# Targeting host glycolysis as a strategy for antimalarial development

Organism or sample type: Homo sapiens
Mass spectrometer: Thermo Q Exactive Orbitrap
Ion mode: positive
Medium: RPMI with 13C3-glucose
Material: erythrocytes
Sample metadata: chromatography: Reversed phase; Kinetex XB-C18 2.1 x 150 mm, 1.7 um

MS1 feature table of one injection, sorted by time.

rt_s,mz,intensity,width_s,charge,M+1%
125,89.508,3.0e5,13,-,-
125,122.060,2.3e5,30,-,-
125,110.021,2.1e5,13,-,-
125,79.054,1.1e5,13,-,-
125,195.102,9.6e4,15,-,-
126,126.956,2.0e5,50,-,-
126,111.985,1.0e5,17,-,-
126,332.562,1.2e5,29,-,-
126,215.126,1.0e5,10,-,-
126,144.982,7.9e4,8,-,-
127,108.914,1.4e5,13,-,-
127,261.110,1.0e5,11,-,-
127,258.887,9.1e4,10,-,-
127,186.131,7.6e4,4,-,-
128,757.252,1.1e5,5,-,-
128,124.076,7.4e4,10,-,-
129,154.086,8.3e4,5,-,-
130,127.513,1.3e5,9,-,-
131,131.053,1.4e5,17,-,-
131,144.081,8.7e4,6,-,-
131,139.087,6.9e4,4,-,-
132,120.528,1.2e5,9,-,-
132,78.014,9.2e4,11,-,-
133,204.967,1.0e5,10,-,-
133,146.044,7.0e4,3,-,-
133,217.107,1.7e5,14,-,-
133,73.029,8.0e4,21,-,-
133,134.956,6.8e4,4,-,-
133,178.950,6.0e4,10,-,-
134,128.082,7.0e4,6,-,-
134,152.115,6.9e4,4,-,-
134,227.983,6.6e4,7,-,-
135,103.000,9.3e4,15,-,-
135,129.070,6.4e4,6,-,-
136,147.077,8.6e4,17,-,-
136,117.070,8.4e4,8,-,-
137,79.003,1.7e5,8,-,-
137,158.081,8.0e4,9,-,-
137,419.315,7.3e4,26,-,-
137,127.514,6.8e4,4,-,-
137,78.993,5.8e4,8,-,-
138,81.521,3.6e5,51,-,-
138,108.959,8.8e4,8,-,-
138,136.953,8.3e4,23,-,-
138,108.045,6.2e4,8,-,-
140,129.055,9.5e4,11,-,-
140,72.938,8.9e4,25,-,-
140,167.070,8.7e4,5,-,-
140,208.981,8.4e4,7,-,-
140,111.985,8.2e4,29,-,-
140,139.963,7.7e4,8,-,-
141,248.148,6.6e4,8,-,-
142,613.159,1.1e5,24,-,-
142,146.118,6.5e4,7,-,-
142,159.065,5.9e4,6,-,-
142,79.041,1.5e5,13,-,-
142,91.505,8.4e4,19,-,-
142,163.060,7.6e4,10,-,-
142,143.070,7.2e4,12,-,-
142,180.066,6.7e4,6,-,-
142,261.110,6.4e4,6,-,-
142,164.071,6.3e4,9,-,-
142,255.232,6.1e4,6,-,-
143,258.887,9.3e4,34,-,-
143,101.051,7.0e4,3,-,-
143,124.076,6.8e4,13,-,-
144,91.028,9.5e4,15,-,-
144,173.081,7.9e4,4,-,-
144,101.108,7.5e4,10,-,-
144,308.081,8.2e4,12,-,-
144,109.077,7.0e4,12,-,-
144,135.927,6.7e4,3,-,-
144,168.066,5.4e4,6,-,-
145,99.092,6.9e4,8,-,-
145,139.087,6.2e4,3,-,-
145,168.077,6.0e4,3,-,-
146,146.044,7.3e4,3,-,-
146,114.966,6.9e4,20,-,-
146,185.092,6.7e4,10,-,-
146,179.972,7.7e4,7,-,-
146,160.097,7.1e4,8,-,-
146,153.937,6.9e4,12,-,-
146,193.144,6.5e4,9,-,-
147,187.960,7.4e4,6,-,-
147,103.055,5.9e4,5,-,-
148,139.963,6.4e4,4,-,-
149,180.947,7.9e4,12,-,-
149,117.006,7.6e4,4,-,-
149,129.952,7.4e4,21,-,-
149,137.071,6.7e4,5,-,-
149,105.070,5.5e4,4,-,-
149,100.113,6.4e4,13,-,-
150,275.915,9.2e4,19,-,-
150,129.055,7.6e4,15,-,-
150,154.086,7.4e4,6,-,-
151,205.159,9.1e4,7,-,-
151,209.190,8.6e4,9,-,-
151,131.113,7.1e4,8,-,-
151,236.209,6.4e4,3,-,-
151,167.056,6.3e4,7,-,-
151,301.141,1.8e5,16,-,-
151,462.147,1.6e5,4,-,-
152,261.110,7.3e4,10,-,-
152,101.108,6.6e4,5,-,-
152,183.175,6.0e4,6,-,-
153,193.930,2.9e5,23,-,-
153,215.912,2.5e5,26,-,-
154,187.917,1.4e5,27,-,-
154,126.103,8.8e4,16,-,-
154,236.939,8.3e4,14,-,-
154,181.159,7.0e4,12,-,-
154,109.077,6.2e4,12,-,-
154,88.005,6.1e4,6,-,-
155,136.931,9.4e4,8,-,-
155,131.049,7.3e4,26,-,-
155,219.175,7.1e4,3,-,-
156,519.139,1.4e5,9,-,-
156,266.233,1.2e5,35,-,-
156,324.217,1.1e5,17,-,-
156,202.988,1.1e5,40,-,-
156,234.957,9.9e4,21,-,-
156,128.971,9.7e4,32,-,-
156,249.221,9.7e4,3,-,-
156,152.128,8.9e4,20,-,-
156,211.206,8.3e4,20,-,-
156,536.165,8.2e4,4,-,-
156,120.981,8.1e4,10,-,-
156,238.953,7.9e4,23,-,-
156,141.055,6.2e4,6,-,-
156,191.180,6.1e4,7,-,-
156,192.139,6.1e4,6,-,-
156,105.070,6.1e4,6,-,-
156,251.164,5.9e4,8,-,-
157,231.211,1.7e5,5,-,-
157,476.199,1.1e5,21,-,-
157,187.148,9.6e4,8,-,-
157,550.217,7.8e4,3,-,-
157,217.003,6.6e4,12,-,-
157,160.097,6.6e4,6,-,-
157,204.967,9.6e4,35,-,-
157,293.855,9.2e4,4,-,-
157,228.232,8.5e4,17,-,-
157,248.148,7.1e4,12,-,-
157,146.118,6.8e4,7,-,-
157,127.123,6.5e4,11,-,-
158,119.090,8.5e4,26,-,-
158,146.982,7.5e4,24,-,-
158,129.954,5.9e4,5,-,-
158,195.994,5.1e4,4,-,-
158,116.006,9.1e4,7,-,-
158,114.966,7.2e4,5,-,-
158,98.014,7.0e4,11,-,-
159,105.037,1.2e5,32,-,-
160,131.113,5.3e4,5,-,-
161,71.086,6.0e4,13,-,-
162,79.037,8.6e4,8,-,-
162,186.076,5.4e4,6,-,-
163,136.931,8.5e4,14,-,-
164,79.055,7.1e4,17,-,-
165,215.937,8.0e4,31,-,-
165,349.054,6.7e4,6,-,-
165,377.263,6.6e4,6,-,-
165,286.958,4.9e4,6,-,-
166,108.914,7.6e4,6,-,-
166,120.967,6.8e4,14,-,-
166,223.963,6.8e4,16,-,-
166,223.989,6.6e4,14,-,-
166,184.909,6.3e4,11,-,-
166,167.082,6.1e4,4,-,-
166,157.086,5.5e4,14,-,-
166,131.123,6.5e4,5,-,-
166,115.059,5.9e4,4,-,-
166,192.138,5.8e4,8,-,-
166,161.133,5.4e4,5,-,-
166,67.055,5.2e4,5,-,-
168,187.148,6.6e4,12,-,-
168,157.170,5.6e4,5,-,-
170,125.917,6.8e4,14,-,-
170,142.948,6.6e4,8,-,-
170,137.071,5.7e4,8,-,-
171,148.097,6.2e4,7,-,-
171,126.103,5.6e4,3,-,-
172,129.055,7.0e4,4,-,-
174,126.092,4.6e4,5,-,-
177,79.005,6.1e4,7,-,-
177,168.961,5.8e4,6,-,-
177,101.073,5.4e4,10,-,-
177,89.941,5.0e4,3,-,-
